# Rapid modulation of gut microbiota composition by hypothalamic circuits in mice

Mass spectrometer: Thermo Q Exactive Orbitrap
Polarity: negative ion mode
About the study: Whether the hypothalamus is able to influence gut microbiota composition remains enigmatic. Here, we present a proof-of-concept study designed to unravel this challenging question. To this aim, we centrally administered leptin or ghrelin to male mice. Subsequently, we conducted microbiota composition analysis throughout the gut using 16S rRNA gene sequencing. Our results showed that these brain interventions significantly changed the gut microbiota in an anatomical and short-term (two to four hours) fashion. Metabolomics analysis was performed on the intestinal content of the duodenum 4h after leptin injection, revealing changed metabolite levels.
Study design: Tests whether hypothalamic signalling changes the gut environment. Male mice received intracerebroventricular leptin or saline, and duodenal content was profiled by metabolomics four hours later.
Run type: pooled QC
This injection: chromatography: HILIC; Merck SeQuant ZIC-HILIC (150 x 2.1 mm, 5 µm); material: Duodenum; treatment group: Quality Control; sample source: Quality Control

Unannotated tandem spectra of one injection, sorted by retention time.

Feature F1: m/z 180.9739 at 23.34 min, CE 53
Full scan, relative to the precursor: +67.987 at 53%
m/z 77.5343; 448 / 92.0261; 565 / 92.9208; 999 / 124.5212; 475 / 149.3295; 484 / 175.5230; 472

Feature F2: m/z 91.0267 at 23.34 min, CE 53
m/z 52.2566; 918 / 54.8015; 770 / 73.9614; 999

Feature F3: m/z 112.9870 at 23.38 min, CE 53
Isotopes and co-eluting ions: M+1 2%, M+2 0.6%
m/z 68.9959; 999 / 91.9918; 18 / 112.9870; 33

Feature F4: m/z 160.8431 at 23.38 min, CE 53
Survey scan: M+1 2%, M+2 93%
m/z 59.6414; 35 / 91.9907; 40 / 104.0431; 40 / 134.6419; 34 / 160.8435; 999

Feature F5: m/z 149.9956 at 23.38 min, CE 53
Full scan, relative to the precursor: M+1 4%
m/z 51.5794; 545 / 54.5475; 456 / 83.8728; 522 / 91.9906; 999

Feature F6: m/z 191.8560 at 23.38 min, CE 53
m/z 61.9883; 999 / 137.1765; 66 / 145.8638; 391 / 163.8741; 316

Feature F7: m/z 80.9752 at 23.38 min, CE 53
m/z 71.5635; 999

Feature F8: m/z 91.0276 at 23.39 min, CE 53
m/z 53.7507; 825 / 54.6997; 954 / 60.3816; 840 / 79.9222; 924 / 86.7205; 999

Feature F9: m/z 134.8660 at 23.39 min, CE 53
m/z 65.0147; 402 / 66.0099; 180 / 89.0252; 241 / 91.9936; 104 / 92.0262; 999 / 134.8668; 875

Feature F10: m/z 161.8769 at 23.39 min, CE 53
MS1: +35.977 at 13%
m/z 61.9883; 375 / 76.0161; 251 / 143.8666; 999 / 161.8770; 783

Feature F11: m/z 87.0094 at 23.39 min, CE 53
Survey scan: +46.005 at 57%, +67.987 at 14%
m/z 52.8902; 500 / 53.1889; 503 / 55.0685; 611 / 63.4864; 506 / 68.8193; 657 / 68.8768; 637 / 72.7775; 624 / 72.8470; 546 / 87.0096; 999

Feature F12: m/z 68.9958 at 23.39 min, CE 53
m/z 61.6076; 999 / 67.1095; 781

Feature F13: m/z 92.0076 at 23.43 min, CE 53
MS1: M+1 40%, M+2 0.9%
m/z 56.1482; 779 / 69.9787; 886 / 83.5800; 999

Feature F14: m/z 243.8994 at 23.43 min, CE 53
m/z 59.7193; 48 / 61.9883; 999 / 65.3034; 51 / 126.4753; 55 / 144.0906; 56 / 144.7290; 51

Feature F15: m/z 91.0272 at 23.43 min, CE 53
m/z 50.4461; 999 / 50.9719; 962 / 51.3788; 866 / 54.4815; 898 / 72.1052; 994

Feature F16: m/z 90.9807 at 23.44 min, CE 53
m/z 50.3672; 731 / 57.1795; 832 / 79.5316; 999 / 87.2558; 864

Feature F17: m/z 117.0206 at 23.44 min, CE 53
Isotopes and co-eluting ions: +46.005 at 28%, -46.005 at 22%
m/z 72.0714; 214 / 73.0297; 999 / 99.9267; 411 / 117.0213; 276

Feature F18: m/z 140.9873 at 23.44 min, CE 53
m/z 68.1009; 790 / 95.8664; 999 / 105.1745; 861

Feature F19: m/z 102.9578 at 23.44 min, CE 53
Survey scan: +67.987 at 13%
m/z 76.4092; 652 / 87.2759; 719 / 91.6307; 778 / 91.9929; 999

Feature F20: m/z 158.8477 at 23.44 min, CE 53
m/z 51.7532; 311 / 55.1135; 360 / 60.9375; 297 / 74.0295; 350 / 97.3825; 381 / 158.8479; 999

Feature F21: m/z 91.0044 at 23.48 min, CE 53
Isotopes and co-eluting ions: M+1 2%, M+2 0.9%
m/z 52.0547; 828 / 54.4791; 808 / 61.4718; 859 / 61.5944; 716 / 62.6450; 768 / 83.9383; 999

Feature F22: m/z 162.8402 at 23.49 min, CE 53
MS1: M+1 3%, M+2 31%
m/z 61.9883; 192 / 79.8916; 39 / 97.9531; 41 / 105.0015; 38 / 162.8405; 999

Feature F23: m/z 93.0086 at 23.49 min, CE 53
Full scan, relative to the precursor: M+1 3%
m/z 51.0364; 509 / 93.0098; 999

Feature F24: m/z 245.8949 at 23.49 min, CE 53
m/z 61.9883; 999 / 68.9958; 20 / 101.0389; 18 / 153.9115; 18 / 172.0075; 22

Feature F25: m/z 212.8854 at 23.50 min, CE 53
m/z 61.9884; 465 / 91.9903; 139 / 100.9600; 101 / 120.9004; 999 / 195.1122; 116

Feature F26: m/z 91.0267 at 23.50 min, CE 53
m/z 53.7654; 743 / 56.3489; 698 / 66.4280; 999

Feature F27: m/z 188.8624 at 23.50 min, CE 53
m/z 61.9884; 999 / 70.9670; 114 / 79.0383; 115 / 103.9046; 148 / 142.8698; 346 / 160.8807; 146

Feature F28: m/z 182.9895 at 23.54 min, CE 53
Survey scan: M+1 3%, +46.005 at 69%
m/z 68.9959; 999 / 112.9871; 243

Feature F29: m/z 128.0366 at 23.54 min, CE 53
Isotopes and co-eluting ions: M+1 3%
m/z 60.5372; 88 / 62.6530; 105 / 71.5207; 104 / 83.4748; 109 / 97.8647; 92 / 111.8093; 101 / 126.0199; 87 / 128.0368; 999

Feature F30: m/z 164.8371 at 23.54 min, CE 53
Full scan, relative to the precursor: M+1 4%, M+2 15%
m/z 51.9038; 120 / 63.0134; 150 / 78.9595; 207 / 91.9888; 192 / 164.8376; 999

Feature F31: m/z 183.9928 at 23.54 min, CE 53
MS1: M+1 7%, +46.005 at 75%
m/z 57.9755; 215 / 68.9957; 999 / 69.9991; 554 / 91.9915; 131 / 113.9901; 257 / 126.8916; 98

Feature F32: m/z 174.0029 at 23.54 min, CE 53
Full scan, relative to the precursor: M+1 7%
m/z 61.9883; 999 / 69.9062; 107 / 91.9930; 111 / 120.8478; 101 / 130.9450; 99

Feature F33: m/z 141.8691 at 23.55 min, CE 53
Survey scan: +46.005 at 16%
m/z 51.6414; 522 / 55.8485; 548 / 57.7665; 533 / 65.8931; 636 / 91.9936; 999 / 94.4705; 695 / 125.3604; 667 / 128.1743; 636 / 132.2097; 634 / 135.0370; 601

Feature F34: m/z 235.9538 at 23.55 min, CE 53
m/z 52.9805; 65 / 59.0602; 62 / 61.9883; 999 / 76.0475; 78 / 89.0746; 73 / 108.1289; 70 / 154.8277; 85 / 199.0762; 79

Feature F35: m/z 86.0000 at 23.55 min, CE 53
m/z 50.2595; 344 / 62.2937; 295 / 86.0002; 999

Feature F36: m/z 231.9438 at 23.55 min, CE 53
m/z 50.9711; 69 / 61.9883; 999 / 91.9919; 98 / 99.9271; 93 / 111.9586; 77 / 116.1425; 72 / 121.9697; 85 / 134.9987; 82

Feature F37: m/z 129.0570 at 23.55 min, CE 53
m/z 61.5190; 164 / 61.7817; 177 / 70.9681; 189 / 75.3700; 145 / 84.9438; 999 / 89.5645; 161

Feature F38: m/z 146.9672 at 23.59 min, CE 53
m/z 61.9884; 999

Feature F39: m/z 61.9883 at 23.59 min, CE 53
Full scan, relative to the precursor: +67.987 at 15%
m/z 61.9883; 999

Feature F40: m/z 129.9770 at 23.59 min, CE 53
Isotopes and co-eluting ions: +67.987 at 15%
m/z 61.9884; 999 / 74.9331; 26 / 78.8032; 34 / 85.0546; 26 / 101.3608; 31

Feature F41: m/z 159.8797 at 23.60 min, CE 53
m/z 61.9884; 924 / 141.8699; 999 / 149.9427; 150 / 154.1147; 184 / 159.8800; 753

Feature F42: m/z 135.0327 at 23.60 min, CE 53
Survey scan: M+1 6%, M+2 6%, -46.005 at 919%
m/z 65.0146; 295 / 66.0098; 89 / 89.0251; 407 / 92.0262; 999 / 135.0328; 567

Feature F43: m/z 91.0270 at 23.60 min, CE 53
m/z 57.7144; 822 / 59.6903; 952 / 78.2442; 999 / 86.2442; 990

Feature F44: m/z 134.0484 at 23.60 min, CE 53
m/z 56.5388; 213 / 59.7355; 176 / 61.6639; 199 / 72.5307; 185 / 82.1942; 219 / 91.9893; 381 / 107.0377; 455 / 134.0482; 999

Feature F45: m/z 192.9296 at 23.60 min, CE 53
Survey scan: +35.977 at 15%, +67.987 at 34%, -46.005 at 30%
m/z 61.9884; 440 / 62.1806; 416 / 89.9266; 999 / 90.9345; 839 / 135.5045; 586 / 135.6919; 445

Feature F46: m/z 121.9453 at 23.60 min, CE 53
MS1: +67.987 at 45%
m/z 59.8633; 177 / 61.9883; 999 / 63.1293; 131 / 68.0579; 167 / 71.1522; 151 / 73.5161; 150 / 94.0306; 313 / 108.1932; 187 / 108.7633; 169

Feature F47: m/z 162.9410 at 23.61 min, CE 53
m/z 61.9884; 999 / 91.9901; 273 / 125.9992; 280 / 152.9689; 291

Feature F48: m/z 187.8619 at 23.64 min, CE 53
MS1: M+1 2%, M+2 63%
m/z 61.9883; 999 / 141.8693; 635 / 159.8799; 385 / 187.8624; 67

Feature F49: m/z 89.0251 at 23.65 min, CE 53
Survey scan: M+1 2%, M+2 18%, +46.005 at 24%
m/z 53.8905; 18 / 59.3229; 23 / 68.4175; 20 / 71.0139; 41 / 74.2117; 19 / 89.0251; 999

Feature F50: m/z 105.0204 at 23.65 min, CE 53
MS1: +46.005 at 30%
m/z 50.0029; 86 / 59.0138; 999 / 64.9871; 91 / 91.9907; 96

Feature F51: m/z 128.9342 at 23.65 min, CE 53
m/z 81.8088; 155 / 84.9438; 999 / 91.9904; 242 / 105.8591; 155 / 106.6038; 185

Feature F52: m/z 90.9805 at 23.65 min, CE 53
m/z 50.6222; 711 / 52.3706; 783 / 53.1117; 999 / 56.2650; 772 / 68.2908; 964

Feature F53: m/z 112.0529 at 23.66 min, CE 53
m/z 62.8953; 154 / 79.0380; 169 / 91.9912; 259 / 112.0528; 999

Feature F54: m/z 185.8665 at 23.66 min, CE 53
m/z 57.9714; 100 / 57.9755; 145 / 61.9883; 999 / 65.9245; 108 / 91.9925; 186 / 117.0348; 126 / 139.8740; 630 / 140.9033; 162 / 146.9919; 155 / 157.8845; 301

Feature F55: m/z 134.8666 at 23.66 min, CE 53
m/z 65.0146; 406 / 66.0099; 257 / 89.0254; 224 / 91.9928; 141 / 92.0263; 999 / 134.8670; 673

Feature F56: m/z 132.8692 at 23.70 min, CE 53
m/z 68.9960; 596 / 78.1097; 146 / 91.9925; 291 / 132.8692; 999

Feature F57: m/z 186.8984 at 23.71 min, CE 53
m/z 61.9883; 999 / 122.8958; 403 / 145.1713; 80 / 153.1444; 74 / 158.0916; 77 / 166.1932; 73

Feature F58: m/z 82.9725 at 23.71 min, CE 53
m/z 55.8828; 878 / 57.0596; 819 / 60.3773; 825 / 71.6757; 913 / 81.0343; 999

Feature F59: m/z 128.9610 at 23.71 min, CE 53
m/z 52.0356; 120 / 58.7488; 114 / 84.9436; 999 / 87.6890; 131 / 109.0561; 148

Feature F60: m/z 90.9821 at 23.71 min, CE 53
m/z 54.7232; 830 / 87.9622; 999

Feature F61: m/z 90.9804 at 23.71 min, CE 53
m/z 55.3208; 970 / 55.4294; 999 / 55.7756; 981 / 63.5181; 968

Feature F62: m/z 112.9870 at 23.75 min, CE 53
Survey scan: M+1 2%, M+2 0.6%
m/z 55.9588; 12 / 59.9934; 11 / 68.9959; 999 / 69.9181; 14 / 91.9929; 18 / 112.9869; 41

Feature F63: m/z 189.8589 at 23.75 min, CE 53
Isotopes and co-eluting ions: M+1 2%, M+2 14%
m/z 57.0725; 11 / 61.9884; 999 / 91.9897; 16 / 117.9686; 13 / 143.8666; 569 / 161.8771; 334 / 189.8599; 56

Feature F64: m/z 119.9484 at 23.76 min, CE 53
m/z 51.9280; 41 / 61.9883; 999 / 81.9321; 47 / 91.9912; 75

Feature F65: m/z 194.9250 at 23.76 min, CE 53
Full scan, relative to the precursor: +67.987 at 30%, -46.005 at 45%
m/z 58.1230; 472 / 63.7045; 557 / 72.4132; 528 / 83.1185; 579 / 91.9918; 999 / 119.5014; 527 / 136.5667; 533 / 137.5365; 538 / 179.3298; 568

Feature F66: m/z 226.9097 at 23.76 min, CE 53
m/z 60.9029; 191 / 61.9883; 999 / 70.8996; 191 / 75.9092; 169 / 89.9265; 919 / 90.9345; 329 / 91.9909; 382

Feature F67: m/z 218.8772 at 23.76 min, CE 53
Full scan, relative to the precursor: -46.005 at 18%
m/z 61.9883; 999 / 68.9957; 94 / 85.0213; 83 / 91.9914; 138 / 154.9487; 179

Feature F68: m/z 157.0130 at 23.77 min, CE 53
m/z 69.5208; 245 / 78.6881; 245 / 89.0252; 999 / 91.9914; 391

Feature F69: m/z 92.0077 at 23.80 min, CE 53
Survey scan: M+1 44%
m/z 54.0407; 899 / 56.9221; 910 / 80.0447; 999

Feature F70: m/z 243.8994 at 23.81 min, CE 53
m/z 61.9883; 999 / 89.9265; 44 / 91.9891; 17 / 151.9151; 13 / 197.9073; 27 / 243.8997; 29

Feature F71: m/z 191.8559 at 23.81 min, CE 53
m/z 61.9883; 999 / 91.9879; 60 / 136.0307; 60 / 145.8636; 401 / 163.8742; 264 / 179.0022; 58

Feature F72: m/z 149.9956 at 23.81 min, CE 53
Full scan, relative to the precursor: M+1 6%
m/z 53.4419; 814 / 55.9213; 630 / 67.5135; 657 / 76.6425; 861 / 86.3805; 808 / 104.0250; 867 / 106.8090; 793 / 149.9958; 999

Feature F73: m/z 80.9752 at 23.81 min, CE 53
m/z 51.3429; 691 / 62.2200; 763 / 72.2606; 999

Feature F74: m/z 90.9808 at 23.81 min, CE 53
m/z 51.8971; 999 / 57.1113; 988 / 60.3479; 996 / 75.3850; 924

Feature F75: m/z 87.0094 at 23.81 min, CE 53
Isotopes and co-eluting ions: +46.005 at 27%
m/z 51.2098; 905 / 53.4800; 773 / 53.8149; 999 / 54.1435; 912 / 63.3780; 861

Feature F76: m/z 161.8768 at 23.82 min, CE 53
m/z 63.6429; 273 / 143.8667; 999 / 161.8772; 680

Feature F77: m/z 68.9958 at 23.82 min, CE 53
m/z 69.0095; 999

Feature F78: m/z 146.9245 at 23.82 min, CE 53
m/z 61.9883; 999

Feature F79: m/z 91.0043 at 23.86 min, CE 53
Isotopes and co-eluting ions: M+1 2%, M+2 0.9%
m/z 51.6756; 671 / 66.8571; 999 / 83.1646; 850 / 83.4675; 769

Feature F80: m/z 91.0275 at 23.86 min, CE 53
m/z 59.2989; 820 / 63.8638; 862 / 65.6763; 831 / 67.5600; 913 / 78.5760; 999

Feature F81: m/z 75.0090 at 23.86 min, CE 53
m/z 55.9595; 87 / 69.9793; 87 / 75.0092; 999

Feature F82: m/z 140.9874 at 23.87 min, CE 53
m/z 58.4051; 709 / 64.1387; 817 / 64.9017; 780 / 70.4611; 772 / 71.5249; 921 / 82.0073; 969 / 94.9740; 750 / 133.1944; 999 / 137.6973; 871

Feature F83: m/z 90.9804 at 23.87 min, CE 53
m/z 67.3664; 805 / 75.3403; 962 / 79.1273; 999 / 89.4323; 887

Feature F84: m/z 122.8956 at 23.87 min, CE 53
m/z 72.3707; 643 / 74.7645; 779 / 81.5957; 662 / 84.0529; 741 / 91.9921; 999 / 99.7628; 704

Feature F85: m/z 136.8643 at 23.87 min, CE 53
m/z 51.3122; 313 / 61.6338; 390 / 72.5564; 392 / 73.1099; 425 / 81.8340; 394 / 82.3881; 378 / 84.4977; 375 / 84.6831; 451 / 96.0291; 436 / 136.8638; 999

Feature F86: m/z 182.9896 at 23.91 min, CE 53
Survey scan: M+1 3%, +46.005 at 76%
m/z 68.9959; 999 / 112.9872; 229

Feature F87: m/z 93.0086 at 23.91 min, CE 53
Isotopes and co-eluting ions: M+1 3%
m/z 50.1660; 763 / 53.9178; 779 / 59.5506; 999

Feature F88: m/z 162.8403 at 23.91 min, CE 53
m/z 61.9883; 141 / 86.9975; 32 / 87.9584; 36 / 162.8406; 999

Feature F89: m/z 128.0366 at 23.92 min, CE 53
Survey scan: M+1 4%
m/z 85.9261; 83 / 88.0272; 84 / 90.0793; 82 / 91.9880; 101 / 91.9930; 181 / 114.0762; 75 / 128.0370; 999

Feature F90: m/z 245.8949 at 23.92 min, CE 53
m/z 61.9884; 999 / 91.9221; 16 / 91.9895; 18 / 107.0439; 11 / 119.8519; 10

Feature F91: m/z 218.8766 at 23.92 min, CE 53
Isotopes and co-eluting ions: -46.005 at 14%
m/z 53.9991; 77 / 56.0453; 99 / 61.9883; 999 / 135.9901; 106 / 154.9485; 203 / 190.9854; 110

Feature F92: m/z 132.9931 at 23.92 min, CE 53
m/z 67.9041; 234 / 68.9959; 999 / 77.9156; 259

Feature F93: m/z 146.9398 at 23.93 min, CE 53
m/z 61.9884; 999

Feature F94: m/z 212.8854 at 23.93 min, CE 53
m/z 61.9885; 882 / 91.9909; 283 / 120.9002; 999 / 124.1056; 156 / 183.9691; 180

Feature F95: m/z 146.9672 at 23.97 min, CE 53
m/z 61.9883; 999

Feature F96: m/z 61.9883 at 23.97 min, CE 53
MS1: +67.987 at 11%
m/z 61.9883; 999

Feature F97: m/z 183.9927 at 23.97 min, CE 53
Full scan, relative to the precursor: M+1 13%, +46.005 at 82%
m/z 55.0177; 97 / 68.9959; 999 / 69.9996; 480 / 113.9906; 213 / 120.9237; 111 / 142.0610; 107 / 181.9944; 101

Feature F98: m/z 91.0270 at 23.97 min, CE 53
m/z 53.6850; 825 / 59.4625; 740 / 64.2901; 938 / 69.3305; 999 / 74.2487; 733

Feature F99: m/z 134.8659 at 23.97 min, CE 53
m/z 65.0145; 428 / 66.0098; 236 / 76.0225; 121 / 89.0250; 398 / 91.9920; 141 / 92.0262; 991 / 105.8858; 145 / 134.8668; 999

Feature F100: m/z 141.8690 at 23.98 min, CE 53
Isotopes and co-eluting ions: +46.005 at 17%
m/z 52.0037; 784 / 56.9379; 661 / 72.6948; 820 / 72.8003; 667 / 80.5712; 774 / 91.9913; 999 / 94.4596; 701 / 107.2721; 674 / 110.2556; 781 / 130.6556; 745

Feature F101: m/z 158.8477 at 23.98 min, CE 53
m/z 58.9415; 580 / 77.9175; 661 / 91.9892; 999 / 108.0213; 579

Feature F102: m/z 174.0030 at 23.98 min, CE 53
m/z 50.9094; 76 / 52.1757; 105 / 61.9883; 999 / 85.6808; 97 / 91.7000; 91 / 91.8099; 94 / 114.7177; 100 / 128.0362; 129

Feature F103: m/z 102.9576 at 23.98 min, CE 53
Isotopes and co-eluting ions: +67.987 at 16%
m/z 51.9289; 942 / 65.0712; 933 / 70.2652; 999

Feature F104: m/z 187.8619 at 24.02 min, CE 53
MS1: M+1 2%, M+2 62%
m/z 61.9884; 999 / 141.8695; 608 / 159.8800; 449 / 187.8618; 68

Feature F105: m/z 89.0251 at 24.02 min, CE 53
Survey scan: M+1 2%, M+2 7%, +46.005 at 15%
m/z 51.0381; 14 / 56.9880; 20 / 71.0140; 22 / 77.9030; 23 / 89.0251; 999

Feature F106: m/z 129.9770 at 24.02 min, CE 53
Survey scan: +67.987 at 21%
m/z 58.5073; 25 / 61.9883; 999 / 63.5205; 22 / 66.4231; 27 / 76.3688; 27 / 91.9932; 27 / 106.1929; 29

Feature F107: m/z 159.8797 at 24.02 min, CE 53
m/z 61.9883; 999 / 91.9924; 216 / 136.9855; 150 / 141.8698; 772 / 159.8801; 766

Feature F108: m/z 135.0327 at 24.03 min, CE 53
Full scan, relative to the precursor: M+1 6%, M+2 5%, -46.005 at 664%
m/z 65.0145; 466 / 66.0099; 193 / 89.0253; 258 / 91.9923; 124 / 92.0262; 999 / 135.0327; 574

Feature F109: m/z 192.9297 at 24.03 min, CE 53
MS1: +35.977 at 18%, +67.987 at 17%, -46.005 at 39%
m/z 60.0261; 406 / 61.9885; 371 / 86.0402; 373 / 89.9265; 554 / 90.9343; 999 / 91.9912; 855 / 96.9467; 423 / 137.0328; 424

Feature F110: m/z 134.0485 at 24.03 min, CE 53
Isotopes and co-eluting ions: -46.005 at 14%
m/z 65.0145; 223 / 93.1073; 212 / 107.0378; 596 / 110.8592; 280 / 134.0486; 999

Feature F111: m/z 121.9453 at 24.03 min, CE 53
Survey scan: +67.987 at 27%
m/z 61.9883; 999 / 66.0356; 135 / 91.9917; 232 / 94.0309; 279 / 108.1054; 140

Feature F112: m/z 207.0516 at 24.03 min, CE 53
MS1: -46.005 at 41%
m/z 52.4981; 420 / 56.5872; 470 / 61.9884; 999 / 71.8428; 485 / 73.5731; 464 / 74.8077; 418 / 78.8402; 510 / 86.5147; 415

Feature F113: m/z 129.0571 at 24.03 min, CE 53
m/z 55.4560; 154 / 56.6507; 130 / 58.2964; 138 / 59.5989; 150 / 67.7898; 159 / 71.3037; 195 / 83.4773; 173 / 84.9436; 999 / 85.0851; 150 / 93.1585; 164

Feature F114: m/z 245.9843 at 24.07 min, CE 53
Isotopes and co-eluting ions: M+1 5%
m/z 61.9884; 999 / 91.9216; 12 / 91.9885; 16

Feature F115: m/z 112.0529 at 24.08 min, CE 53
m/z 54.8997; 131 / 58.7500; 131 / 67.0039; 185 / 71.2355; 150 / 71.6559; 152 / 102.6644; 171 / 112.0531; 999

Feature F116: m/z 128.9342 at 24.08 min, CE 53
m/z 53.0915; 153 / 56.1329; 132 / 56.8258; 132 / 84.9437; 999 / 91.9921; 337 / 119.3827; 171

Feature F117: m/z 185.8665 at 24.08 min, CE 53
m/z 57.9756; 119 / 61.9884; 999 / 91.9905; 236 / 95.0462; 112 / 135.9123; 116 / 139.8743; 499 / 143.0132; 146 / 157.8845; 420

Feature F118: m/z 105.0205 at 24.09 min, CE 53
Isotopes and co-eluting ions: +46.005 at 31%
m/z 59.0137; 999 / 91.9909; 125 / 92.0972; 104 / 96.8577; 106
